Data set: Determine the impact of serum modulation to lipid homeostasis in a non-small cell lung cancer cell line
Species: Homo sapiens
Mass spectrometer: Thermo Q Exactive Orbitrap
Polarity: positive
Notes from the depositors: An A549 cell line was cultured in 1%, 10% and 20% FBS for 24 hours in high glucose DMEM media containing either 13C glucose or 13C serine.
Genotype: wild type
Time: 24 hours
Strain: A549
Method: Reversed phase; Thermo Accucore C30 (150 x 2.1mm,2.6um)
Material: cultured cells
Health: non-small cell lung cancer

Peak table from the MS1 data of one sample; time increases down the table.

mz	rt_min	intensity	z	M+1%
320.206	2.38	6.8e5	-	-
327.120	2.38	3.9e5	-	-
364.233	2.38	3.3e5	-	-
378.248	2.38	2.7e5	-	-
343.115	2.38	2.6e5	-	-
283.153	2.38	2.4e5	-	-
506.296	2.38	2.3e5	-	-
359.146	2.38	2.3e5	-	-
227.128	2.38	2.0e5	-	-
425.193	2.38	2.0e5	-	-
474.269	2.38	2.0e5	-	-
241.143	2.38	1.9e5	-	-
337.104	2.38	1.8e5	-	-
460.253	2.38	1.6e5	-	-
330.227	2.38	1.6e5	-	-
408.259	2.38	1.5e5	-	-
455.168	2.38	1.4e5	-	-
343.151	2.38	1.4e5	-	-
515.225	2.38	1.4e5	-	-
431.167	2.38	1.3e5	-	-
253.180	2.38	1.2e5	-	-
259.154	2.38	1.2e5	-	-
397.126	2.38	1.1e5	-	-
360.238	2.39	4.8e5	-	-
397.162	2.39	4.7e5	1	21
420.259	2.39	4.7e5	-	-
402.248	2.39	4.6e5	-	-
394.243	2.39	3.4e5	-	-
381.167	2.39	2.5e5	-	-
371.204	2.39	2.4e5	-	-
355.151	2.39	2.4e5	-	-
453.188	2.39	2.3e5	-	-
413.121	2.39	2.2e5	-	-
427.173	2.39	2.2e5	-	-
423.178	2.39	2.1e5	-	-
473.178	2.39	1.8e5	-	-
422.238	2.39	1.7e5	-	-
269.175	2.39	1.6e5	-	-
391.209	2.39	1.6e5	-	-
437.193	2.39	1.5e5	-	-
473.214	2.39	1.4e5	-	-
337.141	2.39	1.3e5	-	-
301.104	2.39	1.3e5	-	-
357.131	2.40	8.1e5	-	-
341.136	2.40	5.4e5	-	-
406.243	2.40	4.6e5	-	-
401.157	2.40	4.0e5	-	-
450.269	2.40	3.5e5	-	-
290.196	2.40	3.0e5	-	-
457.183	2.40	3.0e5	-	-
316.212	2.40	2.4e5	-	-
373.162	2.40	2.2e5	-	-
372.238	2.40	1.9e5	-	-
367.115	2.40	1.4e5	-	-
502.301	2.40	1.3e5	-	-
225.112	2.40	1.3e5	-	-
384.150	2.40	1.2e5	-	-
392.264	2.40	1.2e5	-	-
446.274	2.41	2.6e5	-	-
374.253	2.41	1.9e5	-	-
411.141	2.41	1.6e5	-	-
369.226	2.41	1.5e5	-	-
483.199	2.41	1.4e5	-	-
441.188	2.42	4.0e5	-	-
399.178	2.42	3.2e5	-	-
471.199	2.42	2.6e5	-	-
304.212	2.42	2.5e5	-	-
497.215	2.42	1.8e5	-	-
455.261	2.42	1.5e5	-	-
546.327	2.42	1.3e5	-	-
400.269	2.42	1.2e5	-	-
522.291	2.42	1.2e5	-	-
459.199	2.42	1.2e5	-	-
383.146	2.43	7.2e5	-	-
416.264	2.43	3.1e5	-	-
367.152	2.43	2.9e5	-	-
311.125	2.43	2.1e5	-	-
534.327	2.43	1.6e5	-	-
430.280	2.43	1.4e5	-	-
428.264	2.43	1.2e5	-	-
472.290	2.44	1.5e5	-	-
385.162	2.45	3.6e5	-	-
404.264	2.45	3.4e5	-	-
363.220	2.45	3.3e5	-	-
429.188	2.45	1.7e5	-	-
342.227	2.45	1.4e5	-	-
358.134	2.45	1.2e5	-	-
457.219	2.45	1.2e5	-	-
331.190	2.45	1.2e5	-	-
341.100	2.46	6.7e5	-	-
390.248	2.46	4.2e5	-	-
434.275	2.46	3.6e5	-	-
455.204	2.46	2.3e5	-	-
267.159	2.46	1.7e5	-	-
439.209	2.46	1.5e5	-	-
281.175	2.46	1.2e5	-	-
527.225	2.46	1.2e5	-	-
529.241	2.46	1.2e5	-	-
383.183	2.46	1.1e5	-	-
490.301	2.47	2.7e5	-	-
411.178	2.47	2.3e5	-	-
283.154	2.47	1.8e5	-	-
458.274	2.47	1.6e5	-	-
448.290	2.47	1.5e5	-	-
325.140	2.47	1.5e5	-	-
478.301	2.47	1.5e5	-	-
355.211	2.47	1.3e5	-	-
413.193	2.47	1.3e5	-	-
237.148	2.47	1.3e5	-	-
271.190	2.47	1.2e5	-	-
311.184	2.48	2.3e5	-	-
520.311	2.48	1.3e5	-	-
481.220	2.48	1.2e5	-	-
399.142	2.49	1.1e6	1	16
513.210	2.49	1.7e5	-	-
402.285	2.50	1.2e5	-	-
295.190	2.51	1.4e5	-	-
499.230	2.52	1.4e5	-	-
369.167	2.53	1.6e5	-	-
377.262	2.53	1.3e5	-	-
504.316	2.54	1.2e5	-	-
228.196	2.56	2.1e5	-	-
476.285	2.57	4.4e5	-	-
325.201	2.57	2.1e5	-	-
376.259	2.58	6.8e5	-	-
362.253	2.58	1.5e5	-	-
516.317	2.58	1.2e5	-	-
492.280	2.59	3.6e5	-	-
348.238	2.59	1.7e5	-	-
313.201	2.59	1.2e5	-	-
386.253	2.60	1.9e5	-	-
418.280	2.60	1.9e5	-	-
393.286	2.61	3.3e5	-	-
344.243	2.61	1.6e5	-	-
318.227	2.63	1.6e5	-	-
388.269	2.63	1.5e5	-	-
379.215	2.66	2.9e5	-	-
332.243	2.66	1.2e5	-	-
444.295	2.69	1.1e5	-	-
275.277	2.72	2.6e5	-	-
240.232	2.76	4.2e5	1	16
230.248	2.77	5.8e5	-	-
285.290	2.81	6.0e5	-	-
301.285	2.82	3.1e5	1	18
343.295	2.89	4.1e5	-	-
295.227	2.93	1.2e5	-	-
313.321	3.55	1.4e5	-	-
399.251	3.66	5.1e5	-	-
268.263	3.69	2.3e5	-	-
371.327	3.79	4.0e5	-	-
329.316	3.79	1.1e5	-	-
264.253	4.16	1.8e5	-	-
247.227	4.21	2.1e5	-	-
289.323	4.44	3.2e5	1	17
307.333	4.44	2.2e5	-	-
502.293	4.53	1.8e5	-	-
505.303	4.60	1.4e5	1	26
488.359	4.68	2.7e5	-	-
332.201	4.70	1.6e5	-	-
360.232	4.71	1.4e5	-	-
487.356	4.72	1.1e6	-	-
316.177	4.79	3.1e5	1	11
284.331	4.93	1.5e5	-	-
530.288	4.94	1.8e5	1	31
445.308	5.02	1.4e5	-	-
309.349	5.06	2.0e5	-	-
402.357	5.49	1.9e5	-	-
497.343	5.90	2.6e5	-	-
485.290	5.92	2.9e5	1	34
511.390	5.95	1.2e5	-	-
496.340	6.01	1.0e6	-	-
502.316	6.01	4.0e5	-	-
509.383	6.02	1.2e5	-	-
499.350	6.03	1.6e5	1	28
530.347	6.04	1.4e5	-	-
503.320	6.09	1.2e5	-	-
525.365	6.17	1.9e5	-	-
523.359	6.24	1.3e5	-	-
522.355	6.30	5.0e5	-	-
424.363	6.31	1.2e5	-	-
360.362	6.41	1.1e6	1	26
363.310	6.44	1.1e5	-	-
380.337	6.52	1.4e5	-	-
550.350	6.64	4.0e5	1	26
336.310	6.64	2.4e5	-	-
319.284	6.68	2.0e5	1	18
275.258	6.72	2.2e5	-	-
292.284	6.78	2.4e5	-	-
504.334	7.01	1.2e5	1	26
330.246	7.74	2.2e5	-	-
358.367	7.87	1.7e5	1	23
473.339	8.06	3.9e5	1	23
430.389	8.88	5.3e5	1	24
353.341	8.92	1.4e5	-	-
271.318	9.02	1.2e5	-	-
270.315	9.09	6.6e5	-	-
282.279	9.58	1.9e5	-	-
584.473	9.60	1.1e5	-	-
525.374	9.63	5.2e5	-	-
540.447	9.66	1.3e5	1	27
